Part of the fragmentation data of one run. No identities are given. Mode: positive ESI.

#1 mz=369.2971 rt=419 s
77.0218	6
80.9473	8
96.9202	8
195.0053	9
229.1090	12
265.9259	10
269.1174	8
284.1805	5
286.8311	5
314.8174	12
328.0111	8
338.3460	9
349.3169	4
369.2960	100

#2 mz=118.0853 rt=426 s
77.0039	4
118.0852	100

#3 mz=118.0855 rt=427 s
98.0170	11
107.0240	12
118.0845	100

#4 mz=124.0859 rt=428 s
108.9588	4
113.9640	10
124.0854	100

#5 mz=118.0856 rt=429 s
76.0614	7
94.9439	7
107.0203	10
118.0846	100

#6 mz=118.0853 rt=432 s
115.5247	10
118.0857	100

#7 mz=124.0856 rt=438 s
84.9569	5
88.0231	7
100.0280	5
105.9395	7
119.0003	9
124.0867	100

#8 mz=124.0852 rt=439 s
102.9571	4
124.0858	100

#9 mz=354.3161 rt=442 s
216.9161	11
221.0291	15
254.0818	11
268.2889	17
285.9303	14
290.9039	11
317.1775	13
331.3055	100
332.3087	18
344.3158	18
349.2690	13
349.3146	20
350.3055	11
354.3184	45

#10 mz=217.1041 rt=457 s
80.9513	9
133.9261	8
135.9308	7
136.0817	5
151.9387	9
152.8943	3
153.9360	3
174.9519	10
194.9552	4
194.9757	4
195.0109	4
195.9217	5
199.1201	4
217.1029	100

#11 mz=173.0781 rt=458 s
122.0168	14
130.0595	5
130.9312	7
131.9367	12
149.9403	17
153.9640	13
155.9748	12
165.9699	8
173.0775	100

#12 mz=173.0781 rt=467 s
85.0949	5
112.0832	10
131.9295	8
148.0173	9
151.9441	6
167.0149	8
173.0754	100

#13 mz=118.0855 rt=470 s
112.9540	5
118.0859	100

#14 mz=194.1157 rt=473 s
92.9499	12
100.0822	7
135.0489	20
138.9122	6
167.0649	7
184.1101	10
194.1186	100

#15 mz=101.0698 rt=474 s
88.0210	11
89.0035	10
89.1204	10
98.0056	21
101.0706	100

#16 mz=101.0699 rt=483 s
77.0104	7
79.0176	13
88.0251	7
97.0220	5
98.0061	8
101.0699	100

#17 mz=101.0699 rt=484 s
79.0184	12
89.0014	22
98.0059	23
101.0693	100

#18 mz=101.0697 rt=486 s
88.0209	16
97.0279	8
101.0707	100

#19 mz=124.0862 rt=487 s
115.9626	4
124.0860	100

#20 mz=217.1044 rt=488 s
117.0007	5
133.9259	5
134.0739	5
135.9189	6
151.9384	14
170.9833	4
174.9171	7
193.9155	2
217.1026	100

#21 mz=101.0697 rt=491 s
76.9317	5
88.0215	11
89.9956	10
98.0065	15
101.0699	100

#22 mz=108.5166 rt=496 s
86.0011	14
87.0037	96
88.0009	16
89.0019	28
89.0139	25
95.0157	23
96.0070	59
97.0090	35
98.0140	100
106.0137	58

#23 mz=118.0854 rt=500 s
117.9594	12
117.9764	8
118.0845	100
118.1461	4

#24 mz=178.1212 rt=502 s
91.0514	8
106.0517	10
119.0487	37
128.9494	7
135.9216	6
153.9383	9
160.9513	6
167.0225	10
178.1205	100

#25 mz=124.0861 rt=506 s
88.0235	5
99.8563	3
124.0853	100

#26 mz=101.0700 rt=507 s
79.4062	5
98.0045	26
99.5297	22
101.0708	100

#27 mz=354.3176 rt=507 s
75.0267	25
83.0810	12
85.0475	11
90.9754	13
95.0156	19
97.1002	14
116.0009	12
147.0824	11
184.0757	14
258.2743	12
262.9619	16
313.2455	16
331.3024	100
354.3140	57

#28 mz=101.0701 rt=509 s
88.0227	13
88.9981	6
89.9920	3
97.0266	7
98.0115	18
101.0686	100

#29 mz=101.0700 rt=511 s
88.0203	10
97.0270	12
98.0067	21
101.0695	100

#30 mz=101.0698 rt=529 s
79.0169	13
98.0062	16
99.0033	5
101.0698	100

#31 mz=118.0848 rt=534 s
76.9325	8
85.9429	6
118.0857	100

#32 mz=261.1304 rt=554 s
80.9468	21
194.0069	9
231.0222	8
259.1335	7
261.1312	100

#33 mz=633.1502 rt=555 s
125.0262	4
151.0174	5
158.9638	5
167.0592	6
207.1584	4
214.8855	14
223.0649	4
224.0599	4
227.0324	5
235.0795	6
352.9590	4
355.0715	5
548.2111	7
633.1485	100

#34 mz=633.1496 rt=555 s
184.8802	3
225.0665	3
247.0346	3
265.9041	3
269.0055	4
279.9378	3
307.0130	3
307.9641	2
326.8172	2
373.0937	3
438.7845	3
552.6891	3
622.6468	3
633.1469	100

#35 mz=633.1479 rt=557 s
175.9535	6
184.8897	6
227.0389	6
262.8723	10
278.9193	7
312.8321	9
324.9065	8
343.2250	9
373.0852	11
376.1152	6
438.1070	6
539.6730	8
547.9103	6
633.1479	100

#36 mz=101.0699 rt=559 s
98.0067	8
101.0704	100

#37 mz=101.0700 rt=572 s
98.0075	9
101.0702	100

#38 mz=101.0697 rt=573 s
88.9993	11
98.0059	6
101.0694	100

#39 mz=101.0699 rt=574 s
82.0196	6
82.9034	5
85.0280	7
89.0017	14
97.9886	6
98.0069	7
101.0689	100

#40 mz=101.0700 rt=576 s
88.0022	10
91.0189	5
98.0072	21
101.0698	100

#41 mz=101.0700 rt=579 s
83.0515	6
88.0227	10
89.0012	16
98.0084	10
98.0430	2
99.0043	5
101.0699	100

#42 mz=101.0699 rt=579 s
79.0168	4
89.0003	2
96.9395	2
98.0079	4
101.0707	100

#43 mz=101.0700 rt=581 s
98.0067	6
101.0698	100

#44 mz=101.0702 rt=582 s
89.0013	14
95.8984	6
98.0088	9
101.0709	100

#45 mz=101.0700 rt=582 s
97.7417	7
101.0706	100

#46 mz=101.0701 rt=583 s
98.0084	3
99.0055	7
101.0709	100

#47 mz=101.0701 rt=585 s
88.5007	9
98.0092	12
99.5120	6
101.0694	100

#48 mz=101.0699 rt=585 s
98.0096	14
98.0932	9
101.0698	100

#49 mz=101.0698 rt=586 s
90.0005	5
98.0088	20
101.0697	100

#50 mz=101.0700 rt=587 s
98.0095	18
98.9920	5
101.0698	100

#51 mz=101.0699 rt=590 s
90.5248	8
98.0061	7
101.0706	100

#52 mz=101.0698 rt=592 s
89.0001	11
97.0103	4
98.0103	6
101.0700	100

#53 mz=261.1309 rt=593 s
80.9466	16
203.1031	17
208.8840	13
220.8632	10
238.8710	11
244.1221	8
253.9112	9
256.8997	7
261.1310	100

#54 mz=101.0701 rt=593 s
100.0772	5
100.5109	5
101.0699	100

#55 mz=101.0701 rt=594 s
89.0027	7
98.0071	22
101.0702	100

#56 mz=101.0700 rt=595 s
98.0072	25
101.0692	100

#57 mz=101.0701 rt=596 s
98.0051	22
101.0705	100

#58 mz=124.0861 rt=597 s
115.9581	3
124.0860	100

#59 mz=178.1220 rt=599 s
119.0425	15
120.0470	9
135.9260	12
148.9618	6
161.1079	8
162.0895	5
178.1196	100

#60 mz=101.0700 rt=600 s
91.0079	4
98.0060	10
101.0702	100

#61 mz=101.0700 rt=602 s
93.5451	4
98.0076	11
101.0694	100

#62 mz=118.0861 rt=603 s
116.2132	7
116.4859	5
118.0839	100

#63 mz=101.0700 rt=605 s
98.0067	16
101.0700	100

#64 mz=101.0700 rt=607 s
98.0065	14
99.0083	7
101.0689	100

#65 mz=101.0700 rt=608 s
89.0015	9
89.9957	13
97.9975	4
101.0685	100

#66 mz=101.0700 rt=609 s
98.0086	12
101.0697	100

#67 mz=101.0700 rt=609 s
90.6918	6
93.4979	5
98.0048	5
101.0695	100

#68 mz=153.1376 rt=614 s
153.0758	5
153.0907	11
153.1368	100

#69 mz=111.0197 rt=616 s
88.0036	59
89.0041	19
96.0078	13
97.0081	96
97.0909	5
98.0049	7
99.0138	12
100.0129	24
104.9909	11
106.0134	100
109.0174	30
111.0164	14

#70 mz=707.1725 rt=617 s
184.0724	75
184.8910	19
223.0623	7
226.0407	6
284.8156	8
285.8172	7
372.0990	10
376.1129	8
425.3320	6
524.7609	7
536.0042	6
539.9219	7
564.3595	10
707.1677	100

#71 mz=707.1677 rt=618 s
117.9254	6
184.0710	68
184.8877	10
285.0121	6
318.9914	10
357.0763	11
416.7186	6
506.6905	6
510.6924	5
615.0952	6
703.0347	5
705.4620	10
705.5136	6
707.1682	100

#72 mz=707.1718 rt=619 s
125.0052	6
184.0716	47
204.0622	5
240.8487	4
288.8350	6
332.9739	6
357.0737	4
373.0991	5
380.8280	4
499.6641	5
622.5746	5
703.6619	4
705.5948	4
707.1708	100

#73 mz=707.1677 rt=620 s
184.0748	31
185.0512	8
229.0842	6
252.2678	7
284.8137	6
312.0765	7
371.1096	7
379.3154	7
536.9901	6
649.7190	7
704.5756	6
704.7872	9
705.5904	8
707.1708	100

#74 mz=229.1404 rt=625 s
90.9750	9
141.9372	17
142.9891	6
163.9501	13
163.9742	19
166.9839	9
184.8848	22
186.8873	6
186.9408	6
205.9905	9
229.1395	100

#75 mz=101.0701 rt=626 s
76.9953	5
98.0041	5
101.0694	100

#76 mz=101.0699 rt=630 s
83.0667	4
84.8684	5
88.0235	4
97.0077	3
97.0245	4
98.0084	7
101.0701	100

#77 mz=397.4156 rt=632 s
148.9929	3
184.8879	6
186.2164	27
191.1379	6
210.9928	4
226.9495	3
244.8466	4
281.8520	4
292.7948	5
306.8937	3
337.7930	3
355.8091	5
357.3849	4
397.4150	100

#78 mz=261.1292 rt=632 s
115.9591	7
116.9694	7
185.0196	11
189.9783	8
202.0457	4
218.8963	6
238.8636	8
259.1088	6
261.1292	100

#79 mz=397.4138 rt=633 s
134.9963	2
184.8893	2
186.2031	3
186.2222	10
206.9436	2
251.1264	2
327.8220	2
351.8425	4
354.0706	2
379.3171	3
394.3271	2
395.2209	2
395.4046	3
397.4153	100

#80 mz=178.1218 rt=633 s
91.0518	12
118.9643	12
133.9601	7
135.9245	7
153.9343	9
162.0826	7
178.1208	100

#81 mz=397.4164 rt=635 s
82.9448	3
96.9239	4
130.1722	5
186.2201	18
187.2225	6
204.0792	3
242.8458	4
250.9917	2
329.0825	3
331.1674	4
367.8284	2
372.2266	2
379.3048	3
397.4173	100

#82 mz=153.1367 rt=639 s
111.0518	7
126.0684	11
153.1390	100

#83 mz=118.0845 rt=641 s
116.9694	9
117.0676	6
117.9576	5
117.9798	10
118.0839	100

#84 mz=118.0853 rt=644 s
97.0093	5
118.0859	100

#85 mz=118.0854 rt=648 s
115.9532	13
118.0840	100

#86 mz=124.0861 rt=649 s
123.0919	14
124.0366	1
124.0856	100

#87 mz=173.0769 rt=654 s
90.9746	10
116.9526	5
130.0652	20
133.0737	8
142.0240	10
148.9754	10
159.0627	16
173.0779	100

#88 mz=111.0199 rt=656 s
78.9991	17
88.0047	63
95.8675	5
97.0087	100
98.0019	17
100.0075	54
106.0109	39
107.0139	17
109.0199	25
111.0233	29

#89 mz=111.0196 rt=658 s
78.9993	35
89.0208	14
93.0027	24
97.0094	100
98.0073	29
100.0162	31
106.0155	82
111.0197	28

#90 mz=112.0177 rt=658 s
88.0042	44
89.0052	19
95.0568	6
97.0090	100
98.0075	29
100.0156	9
106.0149	61
107.0064	20
107.9441	7
109.0191	44
110.0162	29

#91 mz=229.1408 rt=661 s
108.0473	11
115.9618	9
159.0847	5
163.9624	5
181.9709	3
184.8900	7
186.9853	5
188.9888	9
190.0964	6
210.0728	6
211.1253	6
229.1434	100

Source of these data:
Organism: Mus musculus
Instrument: Bruker impact HD (Q-TOF)
Preparation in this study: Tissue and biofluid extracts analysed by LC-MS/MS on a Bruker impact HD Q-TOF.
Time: embryonic day 17.5
Study: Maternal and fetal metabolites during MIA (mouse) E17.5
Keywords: Microbiome, pregnancy, fetomaternal
MassIVE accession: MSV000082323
